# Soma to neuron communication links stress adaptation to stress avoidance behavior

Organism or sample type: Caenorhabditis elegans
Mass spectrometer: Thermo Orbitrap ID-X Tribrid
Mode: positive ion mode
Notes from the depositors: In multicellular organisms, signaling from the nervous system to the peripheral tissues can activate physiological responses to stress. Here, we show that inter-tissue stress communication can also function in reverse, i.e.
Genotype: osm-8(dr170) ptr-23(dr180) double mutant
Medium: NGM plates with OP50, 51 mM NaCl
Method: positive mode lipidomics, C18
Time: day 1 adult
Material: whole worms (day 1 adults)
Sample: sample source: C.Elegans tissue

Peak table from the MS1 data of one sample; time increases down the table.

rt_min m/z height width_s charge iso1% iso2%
7.47 311.1463 1.5e5 17 - - -
7.49 371.3055 4.5e5 14 1 35 -
7.49 366.3729 3.3e5 14 1 33 -
7.52 444.2954 1.4e5 18 - - -
7.54 722.4753 3.9e5 8 1 41 -
7.54 778.4906 2.2e5 14 - - -
7.57 836.5913 8.1e5 12 1 50 -
7.57 788.5794 5.8e5 11 1 55 -
7.57 840.5741 3.1e5 9 1 67 25
7.57 810.5628 1.9e5 9 1 66 -
7.59 814.5370 2.5e5 11 2 66 -
7.59 776.5220 2.4e5 11 - - -
7.59 813.5834 2.3e5 11 - - -
7.59 874.6062 1.8e5 11 1 52 -
7.62 838.5347 3.0e5 14 - - -
7.62 828.5114 2.7e5 11 1 46 -
7.62 866.5094 1.9e5 12 1 64 -
7.62 802.5269 1.4e5 8 - - -
7.64 852.5735 7.1e5 9 1 49 20
7.64 839.5402 3.0e5 12 2 101 -
7.64 915.6584 1.6e5 9 1 64 -
7.64 828.4719 1.4e5 8 - - -
7.67 829.5043 3.5e5 9 - - -
7.67 1228.8122 2.0e5 6 2 77 -
7.67 678.5065 1.9e5 6 - - -
7.67 945.6690 1.8e5 8 1 64 -
7.67 932.5392 1.5e5 11 - - -
7.67 1253.3177 1.4e5 8 2 106 -
7.69 838.5956 1.9e5 20 1 42 -
7.72 758.5329 2.6e5 11 1 47 -
7.74 760.5483 3.7e5 8 1 37 -
7.74 776.5429 2.1e5 11 - - -
7.74 376.2692 1.4e5 76 - - -
7.77 413.2660 2.6e5 15 1 40 -
7.77 437.3454 1.9e5 12 - - -
7.77 1017.1267 1.8e5 8 2 102 -
7.77 782.5324 1.5e5 6 1 79 -
7.80 711.4941 9.0e5 8 1 47 -
7.80 690.5667 3.0e5 8 - - -
7.80 740.5454 2.7e5 6 - - -
7.80 824.5783 2.2e5 11 - - -
7.80 418.2797 2.0e5 15 - - -
7.80 290.1961 2.0e5 76 - - -
7.80 1456.9869 1.8e5 6 1 105 49
7.80 809.5440 1.7e5 8 - - -
7.80 675.4226 1.5e5 6 - - -
7.82 690.5064 6.6e5 12 1 43 10
7.82 854.5685 4.4e5 9 1 57 18
7.82 352.2328 2.2e5 14 - - -
7.82 412.3783 1.5e5 6 - - -
7.82 363.2207 1.5e5 56 - - -
7.82 466.3007 1.4e5 12 - - -
7.85 360.2379 3.1e5 20 - - -
7.85 478.3007 2.0e5 15 - - -
7.87 834.5635 3.0e5 8 1 63 -
7.87 388.2692 2.6e5 17 - - -
7.87 372.2379 1.7e5 12 - - -
7.87 294.1910 1.5e5 14 - - -
7.90 724.5144 4.0e5 9 1 47 -
7.90 836.5782 3.4e5 9 1 60 -
7.90 738.5047 3.2e5 29 1 52 -
7.90 737.5106 2.4e5 6 - - -
7.92 750.5032 2.1e5 8 - - -
7.92 908.5390 1.6e5 20 - - -
7.92 746.5319 1.5e5 11 - - -
7.95 710.4753 8.6e5 8 1 42 -
7.95 696.4833 7.0e5 9 1 49 -
7.95 1483.0035 2.4e5 8 1 120 68
7.95 1228.8119 1.9e5 8 1 42 -
7.95 909.5429 1.6e5 12 - - -
7.97 707.5696 4.1e5 6 1 27 -
7.97 804.4895 3.7e5 17 1 55 -
7.97 891.6562 2.7e5 11 1 62 -
7.97 827.0385 1.8e5 9 - - -
8.00 804.5144 9.1e5 8 1 50 13
8.00 815.5420 5.0e5 11 2 65 -
8.00 842.5096 3.1e5 14 1 59 -
8.00 1217.3169 2.6e5 9 2 141 -
8.00 921.6681 2.2e5 12 1 52 -
8.00 658.5097 1.5e5 37 - - -
8.02 698.4758 1.8e5 12 1 49 -
8.02 905.6729 1.8e5 14 1 46 -
8.02 1198.3093 1.6e5 8 2 121 -
8.02 421.7538 1.5e5 11 - - -
8.05 804.5925 9.3e5 12 - - -
8.05 852.5521 2.8e5 11 1 53 -
8.05 888.6232 2.1e5 12 1 60 -
8.05 856.6051 1.8e5 11 1 52 -
8.07 766.5005 3.8e5 11 1 58 -
8.07 813.5381 3.2e5 8 - - -
8.07 354.3729 2.5e5 9 - - -
8.07 796.5363 2.4e5 6 2 98 -
8.07 808.0299 1.5e5 12 - - -
8.10 824.5911 1.5e6 9 1 53 17
8.10 1482.0525 4.4e5 8 1 76 32
8.10 767.4949 2.6e5 9 - - -
8.10 853.6436 1.4e5 6 - - -
8.10 870.5235 1.4e5 6 - - -
8.12 802.5961 4.8e5 15 1 51 -
8.15 839.5544 6.8e5 9 1 54 -
